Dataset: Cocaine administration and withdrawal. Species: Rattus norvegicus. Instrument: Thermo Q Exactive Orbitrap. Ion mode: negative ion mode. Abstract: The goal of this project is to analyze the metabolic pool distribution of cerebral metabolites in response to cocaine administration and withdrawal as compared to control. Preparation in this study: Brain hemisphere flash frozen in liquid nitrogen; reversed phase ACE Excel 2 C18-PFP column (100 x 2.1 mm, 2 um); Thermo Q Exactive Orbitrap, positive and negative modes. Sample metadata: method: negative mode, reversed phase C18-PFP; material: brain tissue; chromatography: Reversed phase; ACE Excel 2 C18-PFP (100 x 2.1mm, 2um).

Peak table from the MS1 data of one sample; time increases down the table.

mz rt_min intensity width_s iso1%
856.1 2.18 6.2e3 4 -
299.1 2.18 6.1e3 4 -
824.7 2.18 5.9e3 2 -
496.2 2.18 5.8e3 2 -
474.3 2.18 5.8e3 5 -
290.3 2.18 5.7e3 3 -
658.3 2.18 5.7e3 5 -
275.1 2.18 1.5e4 2 -
314.2 2.18 1.5e4 2 -
316.2 2.18 1.2e4 3 -
626.0 2.18 1.1e4 4 -
335.2 2.18 1.0e4 2 -
522.2 2.18 8.8e3 2 -
880.4 2.18 8.7e3 2 -
669.1 2.18 8.3e3 2 -
696.2 2.18 7.2e3 4 71
980.8 2.18 7.1e3 4 -
663.1 2.18 7.1e3 5 -
664.3 2.18 7.0e3 4 -
595.4 2.18 6.7e3 2 -
600.2 2.18 6.6e3 2 -
472.2 2.18 6.3e3 4 -
593.3 2.18 6.3e3 2 -
456.2 2.18 6.3e3 4 -
615.3 2.18 5.7e3 6 -
731.2 2.19 3.6e4 2 -
434.3 2.19 3.6e4 1 16
559.9 2.19 3.0e4 1 -
643.3 2.19 2.7e4 2 -
548.2 2.19 2.2e4 2 -
644.4 2.19 2.1e4 2 -
517.8 2.19 2.1e4 2 -
559.2 2.19 1.9e4 3 -
705.6 2.19 1.9e4 2 -
706.2 2.19 1.8e4 3 47
640.4 2.19 1.5e4 3 -
642.3 2.19 1.3e4 3 -
646.2 2.19 1.2e4 5 -
433.2 2.19 1.1e4 3 -
450.2 2.19 9.4e3 3 -
848.4 2.19 9.0e3 2 -
683.4 2.19 8.9e3 1 -
306.2 2.19 8.6e3 2 -
783.4 2.19 7.9e3 2 -
231.1 2.19 7.6e3 4 -
907.9 2.19 7.5e3 3 -
754.4 2.19 7.3e3 2 -
850.2 2.19 7.2e3 4 -
353.2 2.19 7.1e3 4 -
855.3 2.19 6.6e3 3 -
891.3 2.19 6.5e3 3 -
668.2 2.19 6.5e3 4 -
621.3 2.19 6.0e3 4 -
452.2 2.19 6.0e3 2 -
287.3 2.19 5.8e3 6 -
249.0 2.20 2.2e4 2 25
568.2 2.20 2.0e4 2 -
641.5 2.20 1.5e4 2 -
655.1 2.20 1.3e4 1 -
673.2 2.20 1.2e4 3 58
637.4 2.20 1.1e4 2 -
616.0 2.20 1.1e4 2 -
611.8 2.20 9.6e3 2 -
793.1 2.20 8.8e3 3 -
665.2 2.20 8.5e3 3 46
192.1 2.20 7.6e3 2 -
469.2 2.20 7.0e3 3 -
591.2 2.20 6.5e3 4 -
514.2 2.20 6.5e3 3 -
764.3 2.20 6.4e3 4 -
732.7 2.20 5.8e3 4 -
844.2 2.20 2.4e4 2 -
630.8 2.20 1.9e4 2 63
324.2 2.20 1.2e4 2 -
349.2 2.20 1.2e4 3 -
384.1 2.20 1.2e4 2 -
520.3 2.20 1.0e4 4 -
611.1 2.20 1.0e4 3 -
463.2 2.20 9.7e3 3 30
861.3 2.20 9.6e3 3 -
350.2 2.20 8.7e3 2 -
528.2 2.20 8.5e3 4 -
510.3 2.20 8.5e3 2 -
725.2 2.20 8.2e3 3 -
116.1 2.20 7.9e3 3 -
897.6 2.20 7.8e3 3 -
904.4 2.20 7.3e3 3 65
162.0 2.20 7.0e3 2 -
884.1 2.20 6.7e3 6 -
929.4 2.20 6.2e3 3 -
695.4 2.20 5.9e3 4 -
939.6 2.20 5.7e3 4 -
178.1 2.21 2.4e4 2 -
445.2 2.21 2.0e4 2 40
301.1 2.21 1.9e4 3 -
330.2 2.21 1.6e4 3 29
339.2 2.21 1.5e4 1 -
926.4 2.21 1.5e4 2 -
374.3 2.21 1.1e4 2 33
502.3 2.21 1.0e4 3 -
505.1 2.21 9.7e3 3 -
281.1 2.21 9.2e3 2 -
172.2 2.21 8.7e3 3 -
667.0 2.21 7.2e3 2 -
533.9 2.21 7.1e3 2 -
387.2 2.21 7.0e3 2 -
370.3 2.21 6.9e3 2 -
838.5 2.21 6.7e3 4 -
538.3 2.21 6.5e3 4 57
179.2 2.21 6.5e3 3 -
298.2 2.21 6.4e3 4 -
388.2 2.21 6.2e3 4 -
601.1 2.21 5.7e3 4 -
458.1 2.22 3.1e4 2 -
420.2 2.22 2.8e4 2 37
260.2 2.22 2.3e4 2 -
859.3 2.22 2.2e4 4 -
444.5 2.22 2.1e4 2 -
524.0 2.22 1.1e4 4 -
867.6 2.22 8.8e3 3 82
948.6 2.22 8.1e3 3 -
261.2 2.22 7.7e3 2 -
533.2 2.22 6.8e3 2 -
580.3 2.22 6.6e3 4 -
483.2 2.22 6.4e3 2 -
329.3 2.22 6.2e3 2 -
758.1 2.22 6.2e3 4 -
527.2 2.22 6.1e3 4 -
781.4 2.22 6.1e3 6 -
866.3 2.22 6.0e3 4 -
276.2 2.22 2.3e4 2 25
830.3 2.22 1.6e4 2 50
580.0 2.22 9.3e3 4 -
303.1 2.22 7.6e3 2 -
878.8 2.22 7.3e3 3 46
473.3 2.22 5.9e3 7 -
297.1 2.23 1.5e4 2 -
617.2 2.23 7.2e3 2 -
762.5 2.23 6.9e3 2 -
654.0 2.24 1.6e4 4 43
644.9 2.24 7.8e3 4 -
582.2 2.24 6.2e3 5 -
735.4 2.25 1.2e4 2 -
651.2 2.25 1.0e4 4 44
378.2 2.25 9.9e3 2 -
737.3 2.25 8.3e3 2 -
795.0 2.25 7.7e3 4 -
454.1 2.25 7.2e3 2 -
938.6 2.25 6.6e3 4 -
961.2 2.25 6.4e3 5 52
575.1 2.25 5.7e3 3 -
461.2 2.26 1.4e4 2 -
396.2 2.26 9.6e3 6 -
217.2 2.26 8.0e3 2 -
584.2 2.26 6.5e3 2 -
459.2 2.26 5.8e3 7 -
373.2 2.26 1.8e4 3 -
729.9 2.26 9.6e3 2 -
227.2 2.26 8.3e3 2 -
731.7 2.26 6.8e3 3 73
358.1 2.27 2.2e4 3 -
367.1 2.27 1.6e4 1 -
414.2 2.27 1.2e4 2 -
607.3 2.27 1.0e4 2 -
608.1 2.28 1.6e4 2 46
455.2 2.28 1.5e4 2 -
271.2 2.28 1.3e4 2 -
411.2 2.28 9.7e3 3 -
606.1 2.28 7.6e3 2 -
641.1 2.28 7.0e3 4 -
701.7 2.29 3.0e4 2 -
701.4 2.29 2.4e4 5 -
282.2 2.29 2.3e4 2 -
521.2 2.29 7.5e3 3 -
423.2 2.29 3.0e4 2 26
784.2 2.29 2.5e4 2 28
192.1 2.29 2.3e4 2 -
172.1 2.29 1.5e4 2 -
580.2 2.29 7.1e3 3 34
354.2 2.30 7.0e3 2 -
441.2 2.30 6.5e3 2 -
450.3 2.31 1.3e4 4 27
384.2 2.31 8.6e3 2 29
332.2 2.31 6.6e3 2 -
269.2 2.31 6.3e3 2 -
388.9 2.32 3.6e4 2 19
815.7 2.32 2.8e4 2 27
397.2 2.32 8.4e3 2 -
511.1 2.32 5.7e3 2 -
815.1 2.32 7.4e3 3 -
832.2 2.32 5.8e3 3 -
299.1 2.33 1.5e4 2 19
416.1 2.33 1.1e4 2 -
550.3 2.33 1.0e4 2 31
506.3 2.33 6.1e3 3 -
538.1 2.33 5.9e3 3 -
494.0 2.33 5.7e3 5 -
658.1 2.34 1.0e4 3 -
272.1 2.34 9.1e3 3 -
258.1 2.35 3.8e4 2 14
